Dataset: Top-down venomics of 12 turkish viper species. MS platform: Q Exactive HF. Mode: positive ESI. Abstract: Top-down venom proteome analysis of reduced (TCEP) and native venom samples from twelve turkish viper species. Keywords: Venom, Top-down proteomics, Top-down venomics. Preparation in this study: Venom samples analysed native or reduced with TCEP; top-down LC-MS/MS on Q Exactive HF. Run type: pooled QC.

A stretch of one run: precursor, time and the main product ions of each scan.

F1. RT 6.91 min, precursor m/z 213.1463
strong (>30%): 213.1461
medium (5-30%): 88.0765 55.0550 82.9175 75.8986 57.0772 76.0110 59.9495

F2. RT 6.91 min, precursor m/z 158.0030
strong (>30%): 125.0028 106.9924
medium (5-30%): 97.0081 78.9976 148.0185
weak (<5%): 113.0600 134.9727

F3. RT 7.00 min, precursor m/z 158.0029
strong (>30%): 125.0027 106.9923
medium (5-30%): 97.0080 78.9976
weak (<5%): 148.0182

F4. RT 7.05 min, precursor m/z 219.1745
strong (>30%): 219.1744
medium (5-30%): 203.1436 82.9453

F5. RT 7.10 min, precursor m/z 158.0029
strong (>30%): 125.0027 106.9923
medium (5-30%): 97.0080 78.9977 148.0188
weak (<5%): 134.9727 113.0599

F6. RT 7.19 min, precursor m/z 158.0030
strong (>30%): 125.0027 106.9924
medium (5-30%): 97.0081 78.9977
weak (<5%): 72.0815 113.0599 134.9724

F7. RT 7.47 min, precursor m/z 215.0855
strong (>30%): 215.0865
medium (5-30%): 74.0972 57.0707 53.0392 142.0038 95.0863 141.0011 66.0431 207.8619 50.0195

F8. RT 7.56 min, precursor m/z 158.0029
strong (>30%): 125.0027 106.9923
medium (5-30%): 97.0081 78.9976 102.0917
weak (<5%): 148.0182 113.0604 57.0705

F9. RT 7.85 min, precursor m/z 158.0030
strong (>30%): 125.0027 106.9923
medium (5-30%): 97.0081 78.9976 53.0393 141.0006
weak (<5%): 95.0497 148.0185 102.0918 113.0601

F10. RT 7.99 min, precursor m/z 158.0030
strong (>30%): 125.0027 106.9923
medium (5-30%): 97.0081 78.9976 148.0180
weak (<5%): 113.0602 53.0394

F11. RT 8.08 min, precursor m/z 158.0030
strong (>30%): 125.0027 106.9923
medium (5-30%): 97.0080 78.9977 148.0184
weak (<5%): 72.0814 113.0598

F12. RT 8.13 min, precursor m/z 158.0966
strong (>30%): 158.0965 125.0027 106.9923
medium (5-30%): 97.0081 78.9976
weak (<5%): 113.0601 148.0187 72.0813

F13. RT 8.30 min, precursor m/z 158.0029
strong (>30%): 125.0027 106.9923
medium (5-30%): 97.0081 78.9975 148.0188
weak (<5%): 113.0597

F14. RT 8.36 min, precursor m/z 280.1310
strong (>30%): 218.9754 74.0969 220.0608 219.0560
medium (5-30%): 97.9152 151.1312 109.0691 261.9355 78.0184 65.0952 229.0407 193.9328

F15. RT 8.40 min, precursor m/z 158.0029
strong (>30%): 125.0027 106.9922
medium (5-30%): 97.0080 78.9976 148.0185
weak (<5%): 113.0604 72.0812

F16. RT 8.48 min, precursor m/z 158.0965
strong (>30%): 158.0965 125.0027 106.9923
medium (5-30%): 97.0081 78.9976
weak (<5%): 148.0184 72.0816

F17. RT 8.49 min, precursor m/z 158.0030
strong (>30%): 125.0027 106.9923
medium (5-30%): 97.0081 78.9976 148.0184

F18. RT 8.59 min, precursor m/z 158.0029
strong (>30%): 125.0027 106.9923
medium (5-30%): 97.0080 78.9975 72.0814 148.0190

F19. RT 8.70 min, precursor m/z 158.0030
strong (>30%): 125.0026 106.9923
medium (5-30%): 97.0080 78.9975 148.0186
weak (<5%): 113.0596

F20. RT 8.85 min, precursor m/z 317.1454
strong (>30%): 271.1053
medium (5-30%): 270.1028 269.1000 289.1158
weak (<5%): 288.1135 287.1108

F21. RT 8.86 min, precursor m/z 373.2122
strong (>30%): 60.0815 268.0968
medium (5-30%): 91.0576 286.1064 287.0072 73.0473
weak (<5%): 90.9773

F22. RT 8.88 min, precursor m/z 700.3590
strong (>30%): 268.0967
medium (5-30%): 286.1072 314.1385
weak (<5%): 216.8627

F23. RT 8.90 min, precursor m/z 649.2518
strong (>30%): 337.1235 336.1202 338.1260

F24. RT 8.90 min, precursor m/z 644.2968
strong (>30%): 268.0966
medium (5-30%): 286.1072 223.9677 314.1381 275.1779 484.9557 116.9339

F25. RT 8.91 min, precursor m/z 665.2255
strong (>30%): 352.0936
medium (5-30%): 336.1208 219.9905

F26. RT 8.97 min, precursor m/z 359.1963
strong (>30%): 268.0968
medium (5-30%): 286.1069

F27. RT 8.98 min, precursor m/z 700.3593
strong (>30%): 268.0972 216.8745
medium (5-30%): 286.1070 303.3347 314.1389

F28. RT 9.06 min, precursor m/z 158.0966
strong (>30%): 158.0965 125.0027 106.9924
medium (5-30%): 97.0081 78.9977 148.0188
weak (<5%): 72.0815

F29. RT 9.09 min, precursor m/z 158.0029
strong (>30%): 125.0027 106.9923
medium (5-30%): 97.0081 78.9976 148.0189
weak (<5%): 113.0600 53.0393 72.0813

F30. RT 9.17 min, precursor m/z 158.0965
strong (>30%): 158.0964 125.0027
medium (5-30%): 106.9923 97.0080 78.9976 148.0185
weak (<5%): 113.0599 72.0813 53.0392

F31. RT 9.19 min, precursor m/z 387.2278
strong (>30%): 268.0968
medium (5-30%): 74.0971 286.1071 303.3334
weak (<5%): 233.2303 361.7874

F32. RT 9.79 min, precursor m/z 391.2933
strong (>30%): 345.2871 391.2930
medium (5-30%): 374.8112 99.8677
weak (<5%): 74.0970

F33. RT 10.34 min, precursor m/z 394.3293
strong (>30%): 394.3287
medium (5-30%): 74.0970 303.3042 303.3423 175.1387 319.2774 212.9339
weak (<5%): 51.9513

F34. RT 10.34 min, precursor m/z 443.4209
strong (>30%): 74.0971
medium (5-30%): 303.3226 57.0705

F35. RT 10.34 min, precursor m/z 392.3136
strong (>30%): 392.3133
medium (5-30%): 250.1781 74.0969 264.1928 223.9776
weak (<5%): 353.8089 223.9997

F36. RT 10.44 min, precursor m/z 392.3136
strong (>30%): 392.3146 236.1627
medium (5-30%): 74.0971 216.9302 216.9569 250.1767 303.3316
weak (<5%): 79.0448

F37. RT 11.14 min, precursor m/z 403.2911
strong (>30%): 74.0971
medium (5-30%): 183.1613 303.3247
weak (<5%): 216.2646

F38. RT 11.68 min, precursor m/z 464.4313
strong (>30%): 74.0971
medium (5-30%): 217.6844 57.0706 303.3317 217.7098
weak (<5%): 91.5183 93.6736

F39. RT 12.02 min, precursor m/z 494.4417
strong (>30%): 74.0971
medium (5-30%): 57.0706 303.3199

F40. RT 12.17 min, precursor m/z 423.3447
strong (>30%): 423.3447
medium (5-30%): 218.0633 218.0374 303.3424 201.8609

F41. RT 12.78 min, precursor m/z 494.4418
strong (>30%): 74.0970
medium (5-30%): 57.0709 303.3307

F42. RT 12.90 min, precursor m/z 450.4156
strong (>30%): 74.0971
medium (5-30%): 217.8161 57.0704 91.6301
weak (<5%): 315.6410 400.5729 202.5704 71.7321 78.5373 59.7799

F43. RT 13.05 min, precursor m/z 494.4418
strong (>30%): 74.0971
medium (5-30%): 217.4778 57.0707 303.3219

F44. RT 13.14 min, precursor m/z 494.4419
strong (>30%): 74.0971
medium (5-30%): 303.3285
weak (<5%): 57.0705 350.7980

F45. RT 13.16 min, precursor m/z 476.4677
strong (>30%): 74.0971
medium (5-30%): 57.0707 303.3335 402.9160

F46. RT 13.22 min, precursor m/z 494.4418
strong (>30%): 74.0970
medium (5-30%): 57.0705
weak (<5%): 303.3196

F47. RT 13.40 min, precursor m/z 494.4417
strong (>30%): 74.0970
medium (5-30%): 217.9450 57.0705

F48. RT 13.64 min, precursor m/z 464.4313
strong (>30%): 74.0971
medium (5-30%): 217.6960 217.6707 57.0706 277.6624 85.5588 76.2801 260.5577 50.7085 455.2559 83.8330 59.6190 50.8370

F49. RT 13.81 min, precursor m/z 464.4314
strong (>30%): 74.0971
medium (5-30%): 303.3385 141.9461 93.0193 54.9948

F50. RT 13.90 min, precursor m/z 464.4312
strong (>30%): 74.0970
medium (5-30%): 224.0485 57.0705 95.1396 50.2599

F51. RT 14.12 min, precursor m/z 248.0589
strong (>30%): 225.0429
medium (5-30%): 161.0822 137.0823 179.0926 206.1397 227.0217

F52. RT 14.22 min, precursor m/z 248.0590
strong (>30%): 225.0430
medium (5-30%): 161.0822 206.1401 227.0226 179.0921 137.0819
weak (<5%): 221.9875

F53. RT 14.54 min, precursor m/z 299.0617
strong (>30%): 285.0291 299.0627 221.8808 268.9962
medium (5-30%): 91.0574 73.0476 60.9129

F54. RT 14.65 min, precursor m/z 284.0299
strong (>30%): 269.9777 270.0011
medium (5-30%): 224.0229 73.0473 267.9973

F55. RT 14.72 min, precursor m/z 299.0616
strong (>30%): 285.0285 299.0614 268.9968 73.0473
medium (5-30%): 91.0576 227.0395 93.0549 128.9742 280.9323 71.9216

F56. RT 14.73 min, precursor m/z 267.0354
strong (>30%): 73.0473 91.0579 252.9821 229.0015 175.0755
medium (5-30%): 224.0218 265.0201 147.0808 203.0697 221.0802 147.9859 54.9889 57.9555 70.0669 69.0408

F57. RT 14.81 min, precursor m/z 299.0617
strong (>30%): 285.0281 299.0623 218.8095 268.9969 73.0473
medium (5-30%): 227.0388 91.0578

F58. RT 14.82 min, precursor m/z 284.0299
strong (>30%): 269.9782
medium (5-30%): 73.0474 267.9980 222.2368 222.2605 91.0579 145.8350 267.7102

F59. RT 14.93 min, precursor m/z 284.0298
strong (>30%): 269.9733
medium (5-30%): 91.0579 73.0475 224.0281 60.9389 167.9965

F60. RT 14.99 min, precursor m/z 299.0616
strong (>30%): 285.0283 299.0620 268.9975
medium (5-30%): 91.0576 283.0528 73.0474 227.0394 57.0706 67.0240 225.0446

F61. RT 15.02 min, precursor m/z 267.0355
strong (>30%): 91.0579 73.0475 229.0005 267.0316
medium (5-30%): 221.0794 252.9832 265.0209 175.0753 147.0804 224.2643 242.2536 112.9451

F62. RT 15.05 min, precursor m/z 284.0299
strong (>30%): 269.9732
medium (5-30%): 73.0472 224.0290 91.0577 216.9584

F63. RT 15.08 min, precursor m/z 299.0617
strong (>30%): 285.0284 299.0625 268.9965
medium (5-30%): 91.0580 73.0474
